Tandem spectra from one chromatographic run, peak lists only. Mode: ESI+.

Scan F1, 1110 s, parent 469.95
{459.171, 919}
{457.320, 515}
{456.318, 431}
{455.308, 815}
{449.343, 392}
{443.204, 701}
{441.311, 413}
{441.291, 670}
{344.808, 342}
{328.848, 430}
{306.857, 362}
{180.897, 403}
{164.917, 999}
{142.939, 838}

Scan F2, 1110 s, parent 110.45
{93.043, 146}
{93.041, 106}
{91.053, 210}
{80.972, 139}
{79.051, 112}
{77.037, 200}
{67.053, 135}
{67.051, 100}
{65.036, 242}
{62.928, 384}
{59.071, 329}
{58.064, 999}
{55.053, 230}
{51.022, 109}

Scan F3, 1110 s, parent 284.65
{280.095, 458}
{279.088, 541}
{266.992, 448}
{201.050, 412}
{201.046, 868}
{201.040, 999}
{164.919, 402}
{149.020, 439}
{83.083, 402}
{81.067, 654}
{69.068, 475}
{60.079, 570}
{57.068, 718}
{57.066, 625}

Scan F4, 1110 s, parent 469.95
{459.168, 897}
{456.321, 438}
{455.314, 619}
{448.260, 435}
{443.213, 515}
{443.201, 646}
{441.297, 475}
{180.893, 366}
{164.917, 999}
{142.936, 793}

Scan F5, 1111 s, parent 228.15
{215.127, 453}
{155.069, 491}
{120.053, 521}
{107.048, 488}
{98.982, 468}
{95.083, 509}
{93.071, 783}
{91.053, 785}
{81.068, 468}
{79.054, 989}
{77.036, 923}
{67.052, 550}
{57.069, 999}
{55.053, 863}

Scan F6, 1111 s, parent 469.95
{459.190, 776}
{455.317, 606}
{443.216, 545}
{443.199, 836}
{164.918, 999}
{149.022, 446}
{142.941, 645}
{142.933, 771}
{133.082, 514}

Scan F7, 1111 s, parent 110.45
{93.044, 116}
{91.053, 199}
{80.972, 153}
{79.054, 113}
{77.041, 86}
{77.039, 141}
{67.052, 104}
{65.036, 235}
{64.925, 90}
{62.929, 409}
{59.072, 316}
{58.064, 999}
{55.054, 166}
{51.021, 131}

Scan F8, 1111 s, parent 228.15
{215.124, 554}
{93.069, 816}
{93.067, 941}
{91.056, 528}
{91.052, 611}
{79.054, 529}
{79.051, 546}
{77.037, 684}
{69.068, 758}
{57.070, 864}
{57.067, 999}
{55.056, 501}
{55.054, 924}
{55.052, 979}

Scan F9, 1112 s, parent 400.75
{393.298, 277}
{392.310, 401}
{327.084, 230}
{311.297, 196}
{297.274, 227}
{284.272, 206}
{284.267, 196}
{283.262, 999}
{180.894, 258}
{164.932, 223}
{164.927, 349}
{164.923, 399}
{164.916, 454}
{164.912, 338}

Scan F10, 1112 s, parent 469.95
{459.181, 724}
{456.312, 434}
{455.314, 999}
{443.201, 764}
{443.181, 421}
{441.300, 780}
{283.260, 375}
{180.894, 367}
{164.918, 959}
{142.936, 674}

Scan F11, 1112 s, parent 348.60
{345.233, 269}
{340.367, 270}
{340.362, 469}
{340.354, 372}
{335.120, 245}
{326.965, 327}
{324.325, 264}
{324.320, 296}
{210.107, 999}
{203.054, 313}
{203.050, 292}
{192.096, 286}
{164.923, 335}
{164.918, 363}

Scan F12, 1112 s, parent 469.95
{459.180, 895}
{459.174, 889}
{459.168, 686}
{455.323, 560}
{455.317, 637}
{455.311, 754}
{448.269, 534}
{443.225, 449}
{443.207, 607}
{443.201, 480}
{443.192, 522}
{306.850, 459}
{164.918, 999}
{142.938, 649}

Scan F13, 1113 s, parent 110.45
{93.043, 141}
{91.053, 199}
{80.972, 157}
{79.054, 135}
{77.037, 164}
{67.053, 129}
{66.034, 63}
{65.037, 250}
{64.925, 92}
{62.928, 311}
{59.071, 266}
{58.064, 999}
{55.053, 150}
{51.021, 100}

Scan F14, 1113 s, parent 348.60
{340.362, 434}
{340.354, 472}
{335.125, 374}
{326.967, 393}
{210.115, 459}
{210.109, 917}
{210.105, 999}
{203.052, 479}
{164.919, 456}
{164.916, 317}
{109.100, 344}
{105.067, 324}
{98.982, 454}
{98.979, 387}

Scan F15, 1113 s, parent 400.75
{393.311, 197}
{392.313, 344}
{385.241, 184}
{378.293, 176}
{327.071, 189}
{324.330, 265}
{311.290, 235}
{284.260, 177}
{283.260, 999}
{186.911, 236}
{180.901, 210}
{164.919, 687}
{149.025, 166}
{109.101, 233}

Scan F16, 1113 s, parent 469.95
{459.180, 683}
{455.311, 893}
{448.269, 421}
{443.204, 693}
{441.297, 518}
{283.262, 380}
{164.916, 999}
{142.936, 521}

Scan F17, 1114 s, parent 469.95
{459.180, 999}
{456.321, 467}
{455.317, 741}
{443.204, 940}
{441.300, 667}
{306.852, 447}
{283.262, 577}
{180.895, 444}
{164.921, 932}
{142.936, 581}

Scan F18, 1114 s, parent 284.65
{279.100, 546}
{279.093, 954}
{279.086, 482}
{250.966, 573}
{201.052, 635}
{201.044, 999}
{164.925, 659}
{164.919, 567}
{95.084, 492}
{67.053, 565}
{60.079, 814}
{57.070, 655}
{55.055, 472}
{55.053, 565}

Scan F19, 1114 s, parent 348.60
{345.217, 243}
{340.362, 467}
{335.133, 372}
{335.123, 320}
{332.332, 231}
{327.076, 414}
{326.967, 367}
{210.105, 999}
{203.054, 400}
{192.098, 263}
{180.893, 258}
{164.925, 315}
{105.066, 340}
{98.981, 279}

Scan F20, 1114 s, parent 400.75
{399.174, 157}
{393.320, 175}
{393.309, 178}
{392.324, 151}
{392.307, 155}
{385.241, 162}
{327.071, 154}
{324.335, 428}
{309.272, 137}
{284.262, 223}
{283.264, 999}
{184.888, 175}
{180.893, 131}
{164.918, 415}

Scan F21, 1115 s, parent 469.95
{459.186, 930}
{459.171, 867}
{455.317, 922}
{445.204, 645}
{443.198, 764}
{443.183, 544}
{441.306, 487}
{357.216, 473}
{328.846, 462}
{283.264, 552}
{180.893, 460}
{164.921, 999}
{142.936, 599}

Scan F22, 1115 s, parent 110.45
{93.043, 159}
{91.053, 194}
{80.974, 156}
{80.970, 114}
{79.052, 139}
{77.037, 214}
{67.054, 142}
{67.052, 125}
{65.037, 278}
{62.928, 358}
{59.072, 273}
{58.064, 999}
{55.054, 196}
{51.021, 107}

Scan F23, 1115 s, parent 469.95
{459.174, 907}
{456.321, 387}
{455.317, 831}
{451.204, 353}
{443.210, 570}
{443.192, 640}
{441.303, 491}
{357.213, 356}
{357.203, 553}
{283.262, 344}
{164.918, 999}
{142.938, 423}

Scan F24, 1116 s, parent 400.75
{399.219, 262}
{399.182, 229}
{393.314, 165}
{392.315, 370}
{385.232, 180}
{383.300, 194}
{327.074, 204}
{324.332, 368}
{284.262, 279}
{283.267, 999}
{186.909, 189}
{180.891, 218}
{164.921, 685}
{95.083, 177}

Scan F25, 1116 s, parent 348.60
{340.367, 272}
{340.359, 373}
{340.354, 817}
{335.125, 260}
{327.076, 258}
{326.969, 273}
{210.115, 438}
{210.111, 999}
{210.105, 797}
{203.056, 264}
{164.923, 450}
{164.917, 358}
{98.981, 303}
{57.067, 374}

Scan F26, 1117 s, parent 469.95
{459.177, 716}
{455.310, 999}
{448.272, 275}
{443.209, 496}
{443.195, 480}
{441.299, 697}
{357.202, 389}
{306.852, 373}
{180.897, 389}
{164.917, 636}
{142.936, 309}

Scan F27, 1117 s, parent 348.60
{340.359, 459}
{340.351, 446}
{340.346, 350}
{335.117, 298}
{327.073, 333}
{327.068, 272}
{326.964, 377}
{210.105, 999}
{192.095, 312}
{164.921, 491}
{164.917, 428}
{98.984, 507}
{98.979, 312}
{57.069, 454}

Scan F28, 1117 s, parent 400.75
{399.182, 234}
{399.171, 230}
{327.081, 286}
{325.334, 259}
{324.335, 306}
{324.325, 783}
{324.314, 292}
{284.259, 238}
{283.266, 819}
{283.259, 999}
{186.911, 279}
{164.926, 379}
{164.919, 495}
{164.916, 494}

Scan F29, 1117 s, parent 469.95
{460.173, 278}
{459.180, 999}
{457.323, 262}
{455.310, 611}
{448.275, 367}
{444.200, 255}
{443.331, 283}
{443.195, 601}
{441.291, 500}
{357.205, 755}
{184.889, 340}
{180.897, 360}
{164.917, 778}

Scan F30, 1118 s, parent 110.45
{93.043, 148}
{91.053, 163}
{80.975, 92}
{80.971, 162}
{79.054, 125}
{77.037, 188}
{67.053, 125}
{65.037, 274}
{64.924, 94}
{62.928, 402}
{59.072, 288}
{58.064, 999}
{55.053, 187}
{51.021, 101}

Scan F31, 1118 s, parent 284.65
{282.225, 261}
{279.093, 294}
{201.052, 225}
{201.044, 410}
{201.040, 280}
{149.030, 457}
{149.021, 999}
{133.098, 294}
{107.083, 218}
{71.085, 232}
{60.080, 233}
{57.068, 457}
{57.066, 219}
{55.053, 340}

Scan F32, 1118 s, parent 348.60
{340.362, 618}
{338.306, 230}
{335.130, 437}
{327.081, 415}
{327.071, 460}
{326.964, 338}
{324.322, 281}
{210.111, 999}
{203.054, 300}
{192.097, 284}
{186.907, 272}
{164.921, 410}
{98.982, 317}
{57.067, 261}

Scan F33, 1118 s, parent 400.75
{399.213, 172}
{399.191, 255}
{399.179, 233}
{385.238, 281}
{372.348, 168}
{327.076, 186}
{325.327, 151}
{324.345, 180}
{324.327, 675}
{284.260, 255}
{283.264, 999}
{186.913, 365}
{184.888, 150}
{164.919, 460}

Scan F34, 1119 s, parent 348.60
{340.365, 332}
{340.357, 258}
{340.352, 316}
{335.133, 272}
{332.327, 240}
{327.081, 256}
{327.076, 300}
{326.962, 266}
{210.117, 476}
{210.111, 999}
{203.050, 262}
{164.919, 518}
{98.982, 407}
{98.979, 239}

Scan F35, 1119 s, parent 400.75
{399.188, 146}
{383.309, 217}
{325.327, 162}
{324.337, 151}
{324.322, 471}
{324.315, 241}
{311.292, 154}
{297.276, 145}
{284.269, 222}
{283.269, 693}
{283.264, 999}
{186.911, 185}
{164.925, 458}
{164.919, 439}

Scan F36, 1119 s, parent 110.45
{93.042, 179}
{91.053, 200}
{80.972, 165}
{79.054, 148}
{77.040, 125}
{77.036, 160}
{67.052, 130}
{65.037, 245}
{64.925, 119}
{62.928, 429}
{59.071, 330}
{58.064, 999}
{55.054, 218}
{51.021, 103}

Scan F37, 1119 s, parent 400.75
{399.171, 198}
{383.182, 164}
{324.330, 396}
{324.325, 305}
{324.320, 277}
{297.286, 155}
{284.267, 195}
{284.262, 225}
{283.271, 324}
{283.262, 999}
{186.913, 195}
{164.928, 176}
{164.923, 420}
{164.919, 401}

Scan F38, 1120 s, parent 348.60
{340.367, 220}
{340.362, 449}
{340.352, 364}
{335.122, 310}
{327.076, 242}
{326.970, 300}
{326.962, 250}
{310.352, 224}
{210.107, 999}
{192.101, 304}
{164.921, 502}
{164.916, 411}
{98.984, 276}
{98.981, 365}

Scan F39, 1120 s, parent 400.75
{399.185, 230}
{399.171, 210}
{385.241, 176}
{376.324, 143}
{325.332, 134}
{324.322, 562}
{309.272, 173}
{284.272, 230}
{284.257, 185}
{283.269, 999}
{186.911, 174}
{180.895, 172}
{164.919, 561}
{57.067, 140}

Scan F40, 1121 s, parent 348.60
{340.367, 340}
{340.360, 323}
{340.352, 310}
{335.130, 229}
{335.125, 239}
{327.081, 270}
{210.109, 999}
{203.048, 248}
{192.096, 256}
{164.921, 224}
{164.918, 273}
{98.984, 309}
{98.981, 324}
{57.068, 225}

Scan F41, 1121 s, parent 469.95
{460.179, 297}
{459.183, 785}
{456.318, 310}
{455.314, 858}
{448.284, 306}
{443.204, 641}
{442.303, 348}
{441.309, 401}
{441.291, 423}
{322.817, 327}
{306.855, 321}
{180.893, 679}
{164.918, 999}
{142.934, 292}

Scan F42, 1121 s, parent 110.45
{93.043, 137}
{91.051, 160}
{80.971, 131}
{79.052, 143}
{77.037, 176}
{67.056, 96}
{67.052, 155}
{65.036, 242}
{64.927, 78}
{62.928, 300}
{59.072, 229}
{58.064, 999}
{55.053, 204}
{51.022, 85}

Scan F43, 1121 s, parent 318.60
{315.230, 649}
{312.368, 573}
{312.363, 785}
{312.333, 619}
{312.326, 640}
{215.019, 649}
{161.095, 785}
{152.058, 643}
{135.044, 686}
{135.041, 753}
{98.981, 999}
{98.978, 559}
{91.053, 570}
{57.070, 692}

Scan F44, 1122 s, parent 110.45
{93.046, 115}
{93.042, 137}
{91.053, 260}
{80.972, 193}
{79.055, 118}
{79.052, 117}
{77.037, 204}
{67.052, 161}
{65.037, 288}
{64.925, 112}
{62.928, 350}
{59.072, 251}
{58.064, 999}
{55.053, 188}

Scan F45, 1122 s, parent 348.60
{343.217, 241}
{341.360, 215}
{340.354, 425}
{327.081, 407}
{326.962, 233}
{210.111, 874}
{210.107, 999}
{203.052, 276}
{192.096, 211}
{164.928, 221}
{164.921, 349}
{164.917, 338}
{98.984, 331}
{98.981, 410}

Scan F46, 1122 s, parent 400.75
{385.235, 159}
{327.076, 198}
{324.332, 245}
{324.322, 372}
{324.317, 327}
{324.312, 210}
{284.271, 174}
{284.264, 225}
{283.271, 488}
{283.262, 999}
{164.923, 386}
{164.917, 329}
{149.021, 257}
{89.061, 163}

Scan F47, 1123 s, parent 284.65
{279.091, 999}
{201.048, 873}
{201.044, 822}
{164.925, 614}
{164.921, 486}
{164.916, 581}
{149.023, 900}
{149.020, 865}
{119.084, 455}
{107.084, 459}
{95.086, 892}
{81.068, 484}
{57.067, 966}
{55.053, 542}

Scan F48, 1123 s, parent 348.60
{343.225, 252}
{340.367, 285}
{340.359, 414}
{327.076, 280}
{327.071, 243}
{210.111, 999}
{203.052, 296}
{203.048, 270}
{192.101, 285}
{192.097, 260}
{164.925, 337}
{164.919, 297}
{98.985, 422}
{57.069, 250}

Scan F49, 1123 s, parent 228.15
{119.081, 509}
{107.048, 519}
{105.067, 463}
{95.084, 521}
{93.070, 753}
{93.068, 831}
{91.053, 560}
{88.073, 514}
{81.070, 500}
{79.055, 513}
{77.037, 863}
{69.068, 471}
{57.068, 999}
{55.053, 990}

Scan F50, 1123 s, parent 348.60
{340.357, 467}
{335.128, 195}
{327.079, 199}
{326.975, 164}
{326.957, 162}
{324.327, 211}
{211.110, 249}
{210.111, 999}
{203.052, 191}
{192.096, 269}
{186.911, 190}
{164.927, 223}
{164.918, 306}
{98.984, 190}

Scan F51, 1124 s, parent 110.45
{93.043, 117}
{91.053, 212}
{80.971, 116}
{79.051, 169}
{77.037, 260}
{67.052, 189}
{65.036, 219}
{64.927, 106}
{62.928, 424}
{59.072, 209}
{59.070, 254}
{58.064, 999}
{55.054, 202}
{51.022, 149}

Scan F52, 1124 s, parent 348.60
{340.362, 306}
{340.354, 305}
{335.128, 195}
{335.122, 198}
{327.086, 224}
{324.325, 192}
{324.320, 160}
{211.110, 182}
{210.111, 999}
{203.052, 200}
{192.101, 199}
{192.098, 235}
{164.919, 234}
{164.916, 291}

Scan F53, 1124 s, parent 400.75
{399.180, 183}
{385.246, 128}
{327.076, 190}
{325.329, 125}
{324.325, 399}
{311.297, 149}
{311.287, 296}
{284.267, 265}
{283.264, 999}
{186.915, 163}
{184.888, 167}
{180.890, 237}
{164.916, 569}
{134.998, 124}

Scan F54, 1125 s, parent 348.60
{340.357, 195}
{340.352, 138}
{335.125, 130}
{334.237, 159}
{327.076, 159}
{326.965, 144}
{324.328, 244}
{210.109, 999}
{210.105, 886}
{192.101, 219}
{164.923, 134}
{164.916, 179}
{98.984, 215}
{98.981, 220}

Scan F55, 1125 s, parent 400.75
{399.177, 228}
{327.076, 158}
{324.322, 424}
{311.290, 189}
{309.279, 177}
{306.852, 152}
{297.284, 198}
{284.262, 274}
{283.264, 999}
{232.093, 186}
{186.909, 212}
{184.888, 153}
{180.892, 288}
{164.918, 664}

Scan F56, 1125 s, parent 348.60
{340.357, 262}
{330.339, 96}
{326.967, 118}
{325.337, 98}
{324.330, 225}
{211.112, 139}
{210.107, 999}
{203.054, 97}
{192.096, 192}
{180.893, 97}
{164.918, 136}
{98.984, 132}
{73.046, 109}
{57.070, 120}

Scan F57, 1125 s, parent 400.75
{327.076, 223}
{324.325, 579}
{297.279, 200}
{284.272, 230}
{284.265, 168}
{284.260, 326}
{283.278, 218}
{283.267, 999}
{283.260, 798}
{186.913, 199}
{180.892, 208}
{164.928, 229}
{164.923, 481}
{164.918, 596}

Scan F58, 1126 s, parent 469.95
{460.177, 249}
{459.177, 448}
{457.320, 226}
{456.318, 269}
{455.308, 408}
{448.272, 384}
{443.198, 392}
{441.291, 245}
{306.860, 391}
{186.909, 179}
{184.890, 187}
{180.895, 247}
{164.921, 999}

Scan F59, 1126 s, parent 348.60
{340.362, 157}
{340.357, 165}
{327.076, 136}
{326.964, 107}
{324.335, 175}
{324.330, 266}
{324.322, 282}
{211.112, 149}
{210.107, 999}
{192.099, 232}
{192.094, 149}
{164.921, 152}
{164.917, 115}
{98.982, 148}

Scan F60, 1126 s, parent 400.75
{327.079, 233}
{324.325, 312}
{324.317, 229}
{297.281, 272}
{284.271, 201}
{284.267, 212}
{284.262, 246}
{283.264, 999}
{283.257, 971}
{283.252, 319}
{186.909, 222}
{164.925, 397}
{164.919, 598}
{164.914, 485}

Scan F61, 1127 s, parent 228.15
{215.124, 540}
{119.084, 492}
{107.048, 499}
{105.069, 487}
{93.068, 646}
{91.053, 479}
{91.050, 520}
{79.052, 496}
{77.036, 603}
{69.070, 477}
{57.069, 998}
{57.067, 999}
{55.055, 846}
{55.053, 957}

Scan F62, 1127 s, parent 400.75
{399.179, 237}
{324.330, 275}
{324.325, 296}
{324.320, 280}
{284.267, 250}
{284.262, 271}
{283.274, 332}
{283.266, 999}
{283.259, 894}
{180.895, 242}
{180.891, 281}
{164.930, 223}
{164.925, 529}
{164.917, 681}

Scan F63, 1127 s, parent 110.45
{91.053, 593}
{81.067, 294}
{80.972, 165}
{79.052, 661}
{77.037, 656}
{69.068, 130}
{67.053, 859}
{65.036, 453}
{62.928, 404}
{59.073, 201}
{59.071, 260}
{58.064, 999}
{55.054, 638}
{51.022, 382}

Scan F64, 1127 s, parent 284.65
{279.098, 653}
{279.091, 525}
{201.048, 684}
{201.042, 581}
{179.140, 558}
{164.914, 517}
{135.113, 519}
{109.097, 476}
{95.086, 999}
{93.066, 461}
{81.067, 542}
{69.068, 684}
{57.068, 838}
{55.055, 480}

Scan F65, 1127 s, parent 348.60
{340.357, 99}
{340.352, 158}
{327.079, 91}
{324.335, 195}
{324.325, 402}
{211.114, 121}
{210.111, 999}
{192.109, 87}
{192.101, 220}
{192.098, 246}
{164.923, 98}
{164.916, 110}
{98.984, 89}
{98.981, 95}

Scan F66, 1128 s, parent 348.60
{340.357, 98}
{340.352, 111}
{325.327, 96}
{324.330, 270}
{324.322, 322}
{324.317, 226}
{211.116, 96}
{211.108, 90}
{210.113, 617}
{210.109, 999}
{203.052, 74}
{192.098, 267}
{164.919, 73}
{98.982, 114}

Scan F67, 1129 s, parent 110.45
{91.053, 848}
{81.068, 360}
{80.971, 133}
{79.054, 874}
{77.037, 721}
{67.053, 999}
{65.036, 554}
{62.928, 315}
{59.072, 179}
{58.064, 787}
{55.053, 615}
{55.047, 182}
{53.038, 183}
{51.022, 573}

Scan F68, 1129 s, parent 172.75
{135.080, 99}
{109.098, 236}
{107.084, 137}
{93.068, 257}
{91.054, 271}
{83.083, 70}
{81.068, 255}
{79.052, 467}
{77.037, 224}
{69.067, 65}
{67.053, 999}
{65.036, 68}
{57.032, 83}
{55.054, 431}

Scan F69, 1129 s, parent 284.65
{279.098, 653}
{279.093, 999}
{279.084, 430}
{201.046, 966}
{201.040, 800}
{164.921, 608}
{164.916, 413}
{133.095, 482}
{107.086, 536}
{81.068, 460}
{57.073, 447}
{57.069, 655}
{57.067, 588}
{55.055, 504}

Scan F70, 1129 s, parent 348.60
{340.357, 100}
{332.332, 74}
{327.079, 83}
{325.334, 98}
{325.324, 78}
{324.330, 313}
{324.325, 340}
{211.114, 75}
{211.108, 72}
{210.109, 999}
{192.101, 197}
{192.094, 112}
{164.921, 77}
{98.981, 86}

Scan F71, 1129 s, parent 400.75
{399.177, 163}
{399.171, 193}
{327.074, 175}
{324.320, 203}
{311.290, 159}
{284.267, 188}
{284.262, 181}
{283.274, 247}
{283.264, 999}
{184.890, 173}
{180.895, 235}
{164.930, 173}
{164.927, 214}
{164.919, 488}

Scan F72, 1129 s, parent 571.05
{567.320, 113}
{557.307, 223}
{551.364, 109}
{547.235, 187}
{547.215, 251}
{533.244, 147}
{532.243, 263}
{531.236, 999}
{516.259, 193}
{515.267, 404}
{306.850, 101}
{164.923, 219}
{133.082, 140}
{89.059, 115}

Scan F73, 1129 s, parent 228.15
{155.067, 552}
{111.042, 568}
{107.048, 535}
{105.070, 544}
{98.982, 585}
{93.072, 549}
{93.068, 787}
{91.053, 774}
{79.054, 507}
{79.051, 483}
{77.037, 645}
{69.071, 544}
{57.068, 932}
{55.054, 999}

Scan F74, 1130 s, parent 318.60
{312.365, 385}
{294.242, 442}
{186.222, 999}
{186.217, 409}
{161.096, 409}
{161.091, 376}
{155.108, 491}
{155.102, 617}
{109.103, 861}
{109.098, 947}
{81.067, 523}
{67.053, 725}
{57.068, 479}
{55.053, 365}

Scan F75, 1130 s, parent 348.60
{340.362, 99}
{327.079, 98}
{325.327, 106}
{324.332, 333}
{324.327, 393}
{324.322, 329}
{211.112, 145}
{210.119, 146}
{210.109, 999}
{192.101, 193}
{192.096, 138}
{184.886, 88}
{164.919, 97}
{98.985, 88}

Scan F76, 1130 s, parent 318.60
{312.363, 644}
{312.355, 392}
{312.331, 403}
{294.254, 373}
{186.224, 635}
{186.219, 999}
{155.109, 497}
{155.106, 588}
{155.101, 443}
{109.100, 754}
{109.097, 626}
{81.067, 502}
{67.056, 389}
{67.052, 686}

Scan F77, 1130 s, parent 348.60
{345.230, 73}
{340.362, 64}
{340.349, 62}
{332.332, 71}
{327.079, 100}
{326.964, 64}
{325.322, 116}
{324.322, 412}
{211.112, 94}
{210.109, 999}
{192.096, 181}
{164.921, 87}
{98.984, 139}
{57.069, 62}

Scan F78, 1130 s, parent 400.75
{324.330, 280}
{324.325, 265}
{324.320, 255}
{283.276, 269}
{283.267, 999}
{283.262, 958}
{283.252, 430}
{186.913, 267}
{184.888, 262}
{180.893, 303}
{164.923, 498}
{164.918, 472}
{164.914, 533}
{89.059, 378}

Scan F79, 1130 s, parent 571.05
{558.308, 54}
{557.316, 150}
{549.204, 65}
{547.205, 160}
{533.244, 156}
{532.239, 211}
{531.239, 999}
{531.210, 97}
{517.258, 55}
{516.268, 84}
{516.255, 81}
{515.264, 420}
{299.165, 58}
{164.919, 102}

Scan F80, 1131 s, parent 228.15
{165.051, 481}
{119.085, 484}
{105.070, 517}
{95.084, 444}
{93.069, 684}
{91.053, 739}
{91.049, 593}
{81.070, 509}
{81.067, 612}
{79.052, 693}
{77.037, 999}
{69.068, 435}
{57.068, 827}
{55.053, 722}

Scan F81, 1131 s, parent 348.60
{340.354, 80}
{327.079, 79}
{327.074, 101}
{325.329, 111}
{325.322, 96}
{324.335, 293}
{324.327, 540}
{324.317, 251}
{211.114, 104}
{210.119, 129}
{210.109, 999}
{192.099, 176}
{164.919, 96}
{164.916, 87}

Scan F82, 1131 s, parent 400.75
{328.077, 212}
{327.076, 288}
{324.332, 214}
{324.327, 340}
{324.322, 270}
{324.312, 193}
{311.292, 196}
{284.267, 225}
{283.264, 999}
{186.913, 211}
{184.890, 208}
{164.927, 378}
{164.918, 575}
{164.914, 443}

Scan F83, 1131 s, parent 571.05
{558.321, 73}
{557.343, 82}
{557.310, 222}
{548.217, 69}
{547.212, 166}
{534.230, 68}
{533.231, 159}
{532.246, 228}
{531.242, 999}
{517.258, 55}
{516.275, 131}
{516.255, 123}
{515.264, 470}
{164.916, 80}

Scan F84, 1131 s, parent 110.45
{93.043, 138}
{91.053, 720}
{81.068, 299}
{80.972, 170}
{79.052, 774}
{77.037, 805}
{67.053, 999}
{65.036, 547}
{62.928, 421}
{59.072, 323}
{58.064, 960}
{55.054, 652}
{53.037, 222}
{51.022, 466}

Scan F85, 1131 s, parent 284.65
{279.095, 916}
{279.091, 697}
{201.050, 900}
{201.046, 976}
{164.921, 757}
{164.917, 601}
{149.023, 702}
{149.020, 660}
{107.086, 573}
{105.070, 594}
{95.084, 615}
{93.068, 660}
{81.068, 702}
{57.071, 999}

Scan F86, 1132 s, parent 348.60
{340.359, 99}
{340.354, 104}
{327.079, 112}
{325.337, 93}
{325.332, 162}
{325.324, 179}
{324.330, 632}
{324.325, 488}
{210.107, 999}
{192.105, 107}
{192.099, 221}
{192.096, 155}
{164.916, 158}
{98.982, 198}

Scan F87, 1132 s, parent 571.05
{558.304, 49}
{557.313, 211}
{549.210, 61}
{548.220, 57}
{547.208, 197}
{533.234, 126}
{532.242, 213}
{531.268, 67}
{531.239, 999}
{517.257, 48}
{516.262, 122}
{515.267, 447}
{299.157, 47}
{164.921, 58}

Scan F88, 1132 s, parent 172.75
{109.098, 242}
{107.083, 129}
{95.084, 80}
{93.068, 200}
{91.053, 277}
{83.083, 79}
{81.068, 247}
{79.054, 364}
{77.037, 205}
{67.053, 999}
{65.037, 88}
{55.054, 461}
{55.049, 133}
{55.047, 77}

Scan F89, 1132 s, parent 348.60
{340.362, 113}
{340.354, 100}
{328.377, 97}
{325.334, 107}
{325.329, 119}
{324.325, 628}
{211.118, 112}
{211.110, 149}
{210.109, 999}
{192.099, 231}
{192.094, 172}
{164.923, 114}
{164.917, 160}
{98.985, 116}

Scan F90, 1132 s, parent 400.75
{399.185, 273}
{399.177, 256}
{327.076, 358}
{324.330, 213}
{324.320, 215}
{284.269, 242}
{284.264, 308}
{283.269, 490}
{283.264, 999}
{283.252, 524}
{186.911, 227}
{164.927, 373}
{164.923, 438}
{164.919, 609}

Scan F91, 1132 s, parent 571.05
{558.331, 67}
{557.316, 264}
{549.203, 44}
{548.220, 58}
{547.212, 180}
{533.244, 132}
{533.231, 119}
{532.242, 211}
{531.239, 999}
{517.257, 49}
{516.262, 119}
{515.261, 448}
{299.162, 46}
{164.917, 46}

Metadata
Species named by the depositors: Water
Study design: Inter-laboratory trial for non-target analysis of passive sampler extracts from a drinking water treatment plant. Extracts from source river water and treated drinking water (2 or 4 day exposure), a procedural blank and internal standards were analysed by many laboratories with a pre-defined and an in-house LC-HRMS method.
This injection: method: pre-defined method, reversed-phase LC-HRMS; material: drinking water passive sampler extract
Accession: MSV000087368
